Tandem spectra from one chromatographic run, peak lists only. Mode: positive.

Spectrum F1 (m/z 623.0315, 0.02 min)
m/e	Abundance
393.9696	2081
413.9753	1628
415.9739	1362
455.9858	2097
475.9946	2308
477.9887	3712
540.0049	10000
541.0097	1261
558.0166	3173
623.0313	9553

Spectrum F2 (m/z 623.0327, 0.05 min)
m/e	Abundance
331.9537	1205
393.9691	2087
413.9743	1473
415.9721	1540
455.9884	2133
475.9926	2695
477.9891	3897
540.0066	9830
558.0174	3199
623.0309	10000

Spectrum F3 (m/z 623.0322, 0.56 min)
m/e	Abundance
331.9552	1413
393.9713	1993
413.9751	1570
415.9706	1790
455.9853	2117
475.9928	2547
477.9878	3607
540.0069	10000
558.0175	3884
623.0323	9142

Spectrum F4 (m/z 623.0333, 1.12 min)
m/e	Abundance
331.9525	1693
393.9691	2179
413.9765	1502
415.9715	1516
455.9858	2486
475.9916	2111
477.9894	3888
540.0056	10000
558.0188	3497
623.0324	9559

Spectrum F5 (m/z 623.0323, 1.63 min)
m/e	Abundance
393.9691	2400
413.9766	1618
415.9718	1393
455.9880	2312
475.9923	2256
477.9892	4693
540.0055	10000
541.0099	1357
558.0147	3421
623.0316	9025

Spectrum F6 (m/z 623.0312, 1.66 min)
m/e	Abundance
331.9521	1301
393.9685	2645
413.9789	1703
415.9725	1459
455.9892	1726
475.9939	2620
477.9884	4207
540.0056	10000
558.0150	4062
623.0310	9689

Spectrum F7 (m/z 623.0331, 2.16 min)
m/e	Abundance
393.9698	2104
413.9780	1731
415.9708	1209
455.9880	2041
475.9895	2257
477.9894	4020
540.0073	9617
541.0072	1300
558.0181	3519
623.0328	10000

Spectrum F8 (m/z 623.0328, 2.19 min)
m/e	Abundance
331.9521	1327
393.9696	2460
413.9746	1921
415.9680	1368
455.9906	2364
475.9914	2195
477.9890	4767
540.0058	10000
558.0158	3253
623.0334	8916

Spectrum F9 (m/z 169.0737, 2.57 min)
m/e	Abundance
115.0489	2004
169.0731	10000

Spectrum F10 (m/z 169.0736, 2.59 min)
m/e	Abundance
102.9666	380
115.0194	351
115.0507	1876
124.1138	343
141.0539	599
142.0618	694
169.0729	10000

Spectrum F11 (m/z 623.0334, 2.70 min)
m/e	Abundance
393.9702	2360
413.9775	1979
415.9736	1460
455.9893	1959
475.9953	2324
477.9895	4064
540.0052	10000
541.0082	1216
558.0168	3300
623.0329	8180

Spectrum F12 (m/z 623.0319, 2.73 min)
m/e	Abundance
393.9698	2324
413.9764	1513
415.9724	1404
455.9865	1894
475.9898	2746
477.9890	3878
540.0074	10000
541.0084	1320
558.0151	3362
623.0327	9136

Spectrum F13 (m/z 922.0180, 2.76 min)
m/e	Abundance
146.0701	620
301.0326	562
301.0735	3687
301.1433	752
302.0758	1099
529.9892	554
636.1340	554
922.0130	10000

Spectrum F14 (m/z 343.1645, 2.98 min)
m/e	Abundance
153.0720	724
228.0818	795
233.0202	1613
240.1252	1409
251.0383	1212
313.1556	10000
314.1570	2329
327.0442	1243
327.0788	2234
328.0752	1487

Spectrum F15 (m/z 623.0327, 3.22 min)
m/e	Abundance
331.9530	1264
393.9707	2609
413.9750	1501
415.9709	1393
455.9874	2351
475.9958	2674
477.9900	3741
540.0071	10000
558.0178	3703
623.0311	9390

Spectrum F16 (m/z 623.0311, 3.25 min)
m/e	Abundance
331.9522	1663
393.9690	2602
413.9742	1962
455.9832	2430
475.9924	2737
477.9886	5000
540.0056	10000
541.0048	1540
558.0156	3867
623.0316	9260

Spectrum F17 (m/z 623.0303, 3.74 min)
m/e	Abundance
331.9535	1442
393.9706	2605
413.9718	1521
415.9714	1654
455.9891	1757
475.9943	2134
477.9897	4232
540.0063	10000
558.0172	3427
623.0317	8951

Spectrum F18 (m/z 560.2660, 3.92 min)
m/e	Abundance
136.0703	4645
337.2152	5549
343.9130	4904
369.2368	4388
558.1730	7226
558.2463	10000

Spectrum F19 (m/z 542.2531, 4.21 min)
m/e	Abundance
148.0000	812
209.1297	737
215.0969	496
242.1046	551
328.1097	510
339.0902	530
396.2247	599
524.2416	792
525.2285	737
542.2547	10000

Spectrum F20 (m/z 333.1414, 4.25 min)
m/e	Abundance
138.0515	1437
162.0528	1216
188.0655	3335
214.0811	2686
228.0964	4419
229.1021	1766
255.1135	2041
256.0990	10000
257.0909	1617
284.0804	1931

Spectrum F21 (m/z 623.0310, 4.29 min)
m/e	Abundance
393.9667	2161
413.9766	1619
415.9757	1422
455.9882	2323
475.9930	2288
477.9882	4124
540.0027	10000
541.0092	1236
558.0159	3180
623.0298	9218

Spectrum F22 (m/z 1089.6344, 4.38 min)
m/e	Abundance
238.0710	2976
395.2946	2805
462.2646	3896
502.2888	3875
520.3074	5078
538.3177	5752
556.3331	8823
557.3389	2993
574.3414	10000
575.3458	3904

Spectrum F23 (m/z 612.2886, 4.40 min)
m/e	Abundance
487.2693	525
534.2094	436
554.2803	273
560.2558	402
576.2689	464
577.2434	310
594.2695	1323
595.2365	327
595.2834	402
612.2850	10000

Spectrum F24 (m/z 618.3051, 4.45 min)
m/e	Abundance
331.9524	1415
393.9683	2356
413.9760	1707
415.9655	1381
455.9855	2130
475.9939	1780
477.9894	3789
540.0085	10000
558.0150	3291
618.3061	7295

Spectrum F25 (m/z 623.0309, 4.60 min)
m/e	Abundance
331.9553	1193
393.9682	2161
413.9767	1318
415.9722	1485
455.9872	1754
475.9935	2154
477.9902	3722
540.0055	9907
558.0161	2961
623.0312	10000

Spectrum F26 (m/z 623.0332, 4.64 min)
m/e	Abundance
331.9518	1271
393.9686	2471
413.9789	1435
415.9706	1419
455.9872	1920
475.9949	2343
477.9880	4015
540.0065	10000
558.0177	3324
623.0325	9395

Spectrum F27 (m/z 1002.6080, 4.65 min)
m/e	Abundance
201.1605	137
339.2656	282
464.2812	10000
465.2846	3140
466.2820	949
467.2841	215
482.2917	1394
483.2956	408
484.2940	139
500.3030	273

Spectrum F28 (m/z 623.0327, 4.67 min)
m/e	Abundance
393.9724	2226
413.9767	1455
415.9717	1306
455.9870	2001
475.9939	2325
477.9904	3722
540.0040	9169
541.0082	1208
558.0166	3119
623.0319	10000

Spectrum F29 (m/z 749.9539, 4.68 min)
m/e	Abundance
201.1625	154
208.0621	193
339.2664	344
464.2809	10000
465.2857	2900
466.2819	873
467.2823	172
482.2910	1058
483.2969	368
500.3029	152

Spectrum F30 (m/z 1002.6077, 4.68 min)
m/e	Abundance
208.0619	149
339.2666	258
464.2813	10000
465.2848	3201
466.2839	981
467.2840	191
482.2911	1353
483.2962	418
484.2914	139
500.3032	235

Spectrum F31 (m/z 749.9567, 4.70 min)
m/e	Abundance
126.0155	229
201.1653	208
208.0633	277
339.2653	371
464.2819	10000
465.2841	2964
466.2823	815
467.2943	162
482.2942	1239
483.2921	325

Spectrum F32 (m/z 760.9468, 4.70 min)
m/e	Abundance
184.0700	3232
464.2813	10000
465.2863	2981
466.2858	888
482.2837	1304
486.2660	2717
504.2744	2893
505.2724	789
522.2857	5728
523.2891	1858

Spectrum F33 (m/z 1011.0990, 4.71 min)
m/e	Abundance
464.2828	8276
465.2846	2573
482.2923	3445
483.3000	1018
500.2950	1089
504.2796	998
522.2870	10000
523.2902	2878
524.2847	1071
999.6011	850

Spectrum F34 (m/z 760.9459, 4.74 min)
m/e	Abundance
184.0708	7705
185.0703	675
464.2841	10000
465.2840	2832
466.2851	770
482.2912	1187
486.2639	2258
504.2744	2117
522.2872	5459
523.2854	1810

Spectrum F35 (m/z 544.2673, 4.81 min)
m/e	Abundance
115.0656	151
247.1187	162
324.2010	145
355.2679	141
523.1885	139
526.2766	400
541.2428	199
542.2682	234
544.2693	10000

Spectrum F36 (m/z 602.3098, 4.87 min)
m/e	Abundance
277.1397	523
535.2285	408
544.2830	1843
545.2726	982
556.2712	391
599.3322	563
602.3104	10000

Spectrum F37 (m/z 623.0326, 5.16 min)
m/e	Abundance
331.9520	1577
393.9691	2469
413.9677	1555
415.9757	1580
455.9850	2316
475.9884	1942
477.9886	4339
540.0080	10000
558.0158	3831
623.0326	9150

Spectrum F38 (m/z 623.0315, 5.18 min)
m/e	Abundance
331.9543	1369
393.9705	3199
413.9790	1575
415.9706	1305
455.9879	2575
475.9937	2516
477.9901	4345
540.0057	10000
558.0184	4101
623.0317	9741

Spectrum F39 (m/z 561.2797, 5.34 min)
m/e	Abundance
142.9354	2937
148.0002	5117
255.2049	652
526.2076	695
526.2922	10000
527.2935	3054
528.3124	2217
544.2986	944
545.3087	806
559.2755	838

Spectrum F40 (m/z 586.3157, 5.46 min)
m/e	Abundance
143.0757	243
164.1279	291
313.2299	228
441.3455	243
463.2507	264
558.0087	316
568.3056	231
569.3138	285
584.3039	712
586.3133	10000

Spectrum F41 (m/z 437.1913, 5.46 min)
m/e	Abundance
107.0748	429
113.0610	493
183.1107	337
184.0736	581
240.0328	498
292.0181	381
303.1160	468
367.1883	795
368.1627	415
437.1935	10000

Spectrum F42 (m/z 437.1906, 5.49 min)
m/e	Abundance
107.0366	382
163.0112	469
244.0909	382
250.0906	447
267.9267	376
282.2342	398
303.1203	895
367.1932	1790
368.2041	387
437.1859	10000

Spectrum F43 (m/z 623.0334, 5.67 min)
m/e	Abundance
351.9586	1133
393.9674	2585
413.9769	1985
415.9749	1670
455.9907	2258
475.9951	2488
477.9873	3873
540.0070	10000
558.0173	3751
623.0345	9030

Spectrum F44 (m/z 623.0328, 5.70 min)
m/e	Abundance
351.9632	1248
393.9706	2268
413.9782	1603
415.9696	1268
455.9875	1769
475.9894	2153
477.9864	3509
540.0056	10000
558.0160	3568
623.0294	8211

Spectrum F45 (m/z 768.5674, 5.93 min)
m/e	Abundance
120.9649	1366
146.9818	664
164.0044	1650
184.0715	10000
341.3050	1469
603.5352	717
625.5242	650
627.5384	1353
628.5340	839
629.5457	1570

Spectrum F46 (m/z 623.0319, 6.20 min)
m/e	Abundance
351.9562	1566
393.9710	2421
415.9723	1678
455.9883	1845
475.9914	2724
477.9916	4200
540.0056	10000
541.0109	1639
558.0116	3463
623.0324	9818

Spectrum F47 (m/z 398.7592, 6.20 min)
m/e	Abundance
124.9945	890
163.0158	1003
184.0697	1214
319.1954	1775
331.1972	777
331.2192	1044
337.2005	10000
338.2063	1111
341.1954	895
355.2160	1764

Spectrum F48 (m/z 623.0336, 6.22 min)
m/e	Abundance
393.9724	2607
413.9723	1609
415.9716	1439
455.9874	2660
475.9929	2582
477.9909	4210
540.0051	10000
541.0056	1456
558.0164	3142
623.0309	9166

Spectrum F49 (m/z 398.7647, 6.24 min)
m/e	Abundance
124.9882	903
163.0070	1954
319.1845	974
320.1982	801
331.2118	1224
337.2073	10000
338.2075	3215
355.1935	1921
355.2178	2146
360.2222	980

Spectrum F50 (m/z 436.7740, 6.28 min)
m/e	Abundance
124.9948	637
184.0691	919
337.2026	771
359.2464	1118
367.1061	622
367.1883	10000
368.1565	863
368.1927	1881
371.1898	686
385.1966	714

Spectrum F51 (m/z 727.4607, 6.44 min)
m/e	Abundance
120.9584	277
124.0384	357
137.0831	273
184.0708	3462
189.0565	288
268.8327	269
527.3524	345
727.4590	10000

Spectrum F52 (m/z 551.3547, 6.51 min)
m/e	Abundance
104.1007	561
127.0329	509
171.0586	733
184.0390	518
184.0701	2966
199.0962	543
297.2692	401
337.2183	668
478.3379	573
551.3560	10000

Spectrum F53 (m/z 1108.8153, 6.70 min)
m/e	Abundance
146.9738	1906
597.4901	2373
721.4066	1192
721.4842	4817
722.4710	1056
722.4879	1236
780.5504	10000
781.4687	974
781.5415	3811
782.5666	1927

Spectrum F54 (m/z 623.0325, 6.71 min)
m/e	Abundance
331.9473	1432
393.9695	2782
413.9782	1316
415.9791	1598
455.9849	3045
475.9889	3315
477.9862	3321
540.0079	10000
558.0172	3087
623.0316	8898

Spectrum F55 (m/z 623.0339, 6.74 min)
m/e	Abundance
393.9689	3329
413.9776	1773
415.9716	1763
455.9851	2239
475.9892	2537
477.9872	5448
540.0070	9861
541.0104	1690
558.0217	2935
623.0331	10000

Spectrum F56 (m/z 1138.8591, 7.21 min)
m/e	Abundance
146.9779	897
599.5005	979
721.4770	570
723.4927	2404
724.4971	867
780.5513	1870
781.5545	914
782.5657	10000
783.5684	4685
784.5711	1173

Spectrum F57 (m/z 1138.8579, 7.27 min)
m/e	Abundance
146.9773	955
599.4997	1089
600.5059	434
723.4913	2527
724.4979	1158
780.5513	1597
781.5536	795
782.5648	10000
783.5663	4763
784.5702	1091

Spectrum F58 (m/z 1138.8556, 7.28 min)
m/e	Abundance
146.9780	1306
599.4976	1191
600.5043	466
723.4929	2629
724.4922	1088
780.5487	1442
781.5515	738
782.5648	10000
783.5687	4468
784.5740	1024

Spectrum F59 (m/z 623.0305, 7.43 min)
m/e	Abundance
331.9502	1611
393.9691	3411
415.9733	1682
455.9865	1907
475.9853	2851
477.9837	4132
540.0031	10000
541.0047	1318
558.0157	2764
623.0305	7686

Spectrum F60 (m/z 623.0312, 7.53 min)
m/e	Abundance
331.9525	1093
351.9584	1190
393.9694	2195
455.9860	2399
475.9901	2009
477.9901	3850
540.0042	10000
540.9999	1377
558.0118	3616
623.0308	9766

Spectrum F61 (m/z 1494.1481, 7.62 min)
m/e	Abundance
184.0708	10000
734.5018	1144
734.5677	3850
735.5873	1943
758.5797	1348
760.5834	4680
761.5822	2554
782.5717	1009
1492.2041	602
1494.1681	3052

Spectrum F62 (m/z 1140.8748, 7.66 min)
m/e	Abundance
146.9783	1069
599.4984	1005
600.5019	596
723.4938	2529
724.4960	1132
780.5516	801
781.5565	520
782.5659	10000
783.5698	5107
784.5740	1240

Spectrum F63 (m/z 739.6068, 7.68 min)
m/e	Abundance
184.0702	10000
185.0741	3411
186.0746	1765
267.2600	455
379.2758	461
381.2461	856
381.2953	3428
382.2939	806
599.4873	490
603.5285	1923

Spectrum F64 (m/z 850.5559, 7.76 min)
m/e	Abundance
146.9784	8398
184.0718	2472
577.5191	2299
599.5031	6304
600.5012	2067
723.4976	6152
724.4960	3840
782.5706	10000
783.5641	3140
784.5737	1300

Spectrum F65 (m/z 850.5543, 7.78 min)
m/e	Abundance
146.9784	8340
184.0718	3005
577.4830	1205
577.5148	1234
599.5005	3477
600.4665	1166
723.4900	3279
724.4870	2406
782.5676	10000
783.5604	2383

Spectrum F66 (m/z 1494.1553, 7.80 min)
m/e	Abundance
184.0691	10000
734.5635	2756
735.5783	1420
760.5876	3708
761.5884	2070
762.6016	511
782.4948	469
782.5668	1497
783.5688	881
1494.1704	1891

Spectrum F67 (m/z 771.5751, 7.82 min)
m/e	Abundance
146.9790	627
184.0696	10000
185.0740	558
599.5027	505
627.5267	734
629.5526	1265
630.5570	638
723.4860	641
760.5875	939
761.5909	523

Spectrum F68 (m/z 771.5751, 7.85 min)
m/e	Abundance
146.9776	722
184.0698	10000
185.0734	596
599.5035	509
627.5320	745
629.5496	1327
630.5488	485
723.4908	624
760.5868	1113
761.5873	522

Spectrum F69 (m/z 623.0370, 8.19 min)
m/e	Abundance
351.9547	1596
393.9644	3367
413.9753	1908
455.9863	1908
475.9904	2325
477.9890	4312
540.0085	10000
541.0097	1475
558.0196	4414
623.0309	8251

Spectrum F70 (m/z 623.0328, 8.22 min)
m/e	Abundance
393.9603	1881
413.9788	989
415.9606	1350
455.9646	1204
475.9878	1965
477.9866	4356
540.0039	10000
541.0115	927
558.0145	2415
623.0349	5298

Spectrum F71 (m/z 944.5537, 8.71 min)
m/e	Abundance
146.9776	8818
603.5433	1230
604.5350	1279
625.4946	2603
626.5193	2861
749.5035	4492
750.5022	1984
808.5831	10000
809.5787	3979
810.5820	1390

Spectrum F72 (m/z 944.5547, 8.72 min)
m/e	Abundance
146.9789	6484
603.5375	2477
625.5194	3887
626.5245	1954
749.5046	4890
750.5020	2227
808.5908	10000
809.5307	2219
809.5844	5098
810.5960	1761

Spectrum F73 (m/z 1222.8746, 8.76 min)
m/e	Abundance
184.0707	1510
749.5068	1025
782.4641	1252
782.5798	2854
783.5844	1602
808.5838	10000
809.5883	4429
810.5953	1010
833.5812	1359
856.5844	1475

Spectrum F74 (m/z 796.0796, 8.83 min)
m/e	Abundance
146.9787	1522
184.0703	10000
625.5147	1183
626.5217	660
749.5091	1379
750.5099	744
782.5683	1332
783.5693	754
786.6005	1476
787.6068	1064

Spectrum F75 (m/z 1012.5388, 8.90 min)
m/e	Abundance
146.9802	2119
625.5117	1559
626.5182	1089
749.4930	2109
750.4974	777
808.3694	767
808.5789	10000
809.5884	4229
810.5259	735
810.5806	1724

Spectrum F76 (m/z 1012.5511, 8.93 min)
m/e	Abundance
146.9778	2084
625.4581	1204
625.5279	1306
626.5224	1407
749.4924	3247
750.5074	1644
808.5778	10000
809.4921	920
809.5920	6021
810.6002	1110

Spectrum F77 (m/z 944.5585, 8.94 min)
m/e	Abundance
146.9782	4058
603.5148	1093
625.5144	2966
626.5112	1006
749.5073	4358
750.5138	1689
808.5771	10000
809.5887	4521
810.5533	1339
810.5975	1128

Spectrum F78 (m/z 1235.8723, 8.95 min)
m/e	Abundance
184.0754	1427
749.5092	945
782.5364	1594
782.5646	1652
783.5800	623
808.5860	10000
809.5872	6045
810.5888	1599
832.5831	632
876.5406	764

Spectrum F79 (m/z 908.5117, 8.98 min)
m/e	Abundance
104.1034	1063
146.9775	1595
303.9832	1046
305.9781	10000
306.9792	1501
307.9815	612
782.5719	1127
808.5834	1242
809.5802	914
908.5201	1255

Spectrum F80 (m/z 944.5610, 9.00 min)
m/e	Abundance
146.9773	4419
603.5534	852
625.5156	3835
626.4648	741
626.5239	1448
749.5172	3545
750.5135	2365
808.5842	10000
809.5898	4082
810.5706	1158

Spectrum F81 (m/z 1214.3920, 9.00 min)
m/e	Abundance
146.9784	2588
184.0702	2603
625.5132	1954
749.5044	2571
773.5253	1648
782.5627	2483
808.5832	10000
809.5846	5200
832.5865	3411
833.5800	3540

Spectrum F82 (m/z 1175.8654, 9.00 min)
m/e	Abundance
146.9786	977
184.0697	10000
723.4838	1353
749.5153	1133
782.5630	3408
783.5737	1625
786.5557	1138
786.6099	2637
808.5831	4443
809.5848	2661

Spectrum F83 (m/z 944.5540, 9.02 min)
m/e	Abundance
146.9790	5215
603.5295	1276
604.5418	1157
625.5162	4434
626.5125	2688
749.5045	5352
750.5122	1686
808.5827	10000
809.5806	6592
810.5914	1818

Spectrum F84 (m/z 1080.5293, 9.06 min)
m/e	Abundance
146.9776	1522
184.0716	707
625.4466	834
749.5033	3103
750.5160	1382
808.5862	10000
809.4666	942
809.5867	4390
810.5896	1625
876.5453	905

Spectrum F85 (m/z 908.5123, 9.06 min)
m/e	Abundance
146.9776	1074
184.0724	820
303.9826	687
305.9759	10000
306.9830	1558
307.9802	1337
782.5496	737
808.5966	1567
809.5762	668
908.5079	2147

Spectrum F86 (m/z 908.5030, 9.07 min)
m/e	Abundance
146.9767	2686
305.9795	10000
306.9761	1803
307.9817	1170
625.5178	1183
749.4909	710
782.5699	845
808.5158	919
808.5764	1776
908.5080	2400

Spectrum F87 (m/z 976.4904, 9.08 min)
m/e	Abundance
146.9783	6777
326.0610	3823
625.5140	4001
626.5178	2136
749.4876	3271
749.5244	3845
750.4994	2991
808.5035	2502
808.5790	10000
809.5916	4265

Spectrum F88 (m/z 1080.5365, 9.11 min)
m/e	Abundance
146.9782	2281
305.9895	969
625.5210	1403
749.5030	1702
750.5115	1733
808.4590	1281
808.5868	10000
809.5868	3296
810.5204	1109
810.5873	2727

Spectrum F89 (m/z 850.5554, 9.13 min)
m/e	Abundance
146.9767	10000
184.0743	2705
577.5314	3035
599.5049	4177
600.4990	2269
723.4922	6011
782.5713	9404
783.4834	1578
783.5686	5806
784.5803	1570

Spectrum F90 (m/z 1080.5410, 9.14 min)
m/e	Abundance
146.9821	1320
625.5230	1276
626.5045	1401
749.4922	3738
783.5783	1121
808.4678	2227
808.5809	10000
809.4468	2286
809.5819	6543
810.5691	1814

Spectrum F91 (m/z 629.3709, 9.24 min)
m/e	Abundance
293.1821	358
311.2895	348
317.1655	586
319.2140	1019
375.2463	631
384.2568	333
585.5410	368
627.6241	507
629.3694	10000

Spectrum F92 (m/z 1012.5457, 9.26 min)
m/e	Abundance
146.9788	2363
603.5274	758
625.5110	1687
626.5242	787
749.5161	2090
750.5069	1466
808.4022	530
808.5841	10000
809.5804	3853
810.5947	876

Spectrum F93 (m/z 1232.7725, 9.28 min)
m/e	Abundance
146.9781	1102
625.5139	1188
749.5045	3235
782.5630	1660
782.6100	1056
783.5573	1176
808.5815	10000
809.5881	5762
810.5828	1932
1232.7740	2045

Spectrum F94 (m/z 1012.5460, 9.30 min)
m/e	Abundance
146.9791	2693
625.5175	1587
626.5185	809
749.5009	2849
750.5115	1395
782.5495	513
808.5862	10000
809.5837	5537
810.5952	1680
876.5695	1102

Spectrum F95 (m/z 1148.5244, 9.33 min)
m/e	Abundance
146.9818	1537
749.5048	2090
782.5131	721
782.5707	1209
808.5902	10000
809.4529	823
809.5865	4653
810.5889	2883
811.5631	867
876.5683	1493

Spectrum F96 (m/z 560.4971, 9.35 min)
m/e	Abundance
275.0867	176
560.4965	10000

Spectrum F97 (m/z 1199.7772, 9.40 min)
m/e	Abundance
184.0691	620
625.5128	312
749.4998	487
808.5010	523
808.5822	2681
809.4969	298
809.5855	1110
1197.7018	310
1197.7720	580
1199.7828	10000

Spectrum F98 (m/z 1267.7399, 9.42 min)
m/e	Abundance
808.5412	1140
808.5895	1228
809.5742	2169
1199.6250	1053
1199.7081	4148
1199.7748	10000
1200.6405	965
1200.6873	1515
1200.7830	6938
1201.7913	3540

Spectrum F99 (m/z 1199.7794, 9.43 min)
m/e	Abundance
184.0670	211
429.1000	186
625.5126	254
750.5258	245
808.5954	1458
809.5784	515
832.5834	243
1197.7028	219
1197.7798	235
1199.7783	10000

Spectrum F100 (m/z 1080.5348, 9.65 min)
m/e	Abundance
146.9803	1965
625.4990	947
749.5076	3018
750.5108	1591
782.5812	559
808.5829	10000
809.4474	511
809.5830	7134
810.5930	1730
876.5803	508

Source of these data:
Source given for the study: animalia
Acquired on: maXis
Preparation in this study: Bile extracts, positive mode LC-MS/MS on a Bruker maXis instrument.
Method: positive mode LC-MS/MS, maXis
Material: bile
Project: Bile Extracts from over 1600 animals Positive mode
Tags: Bile Acids, Animals, Bile Salts
Accession: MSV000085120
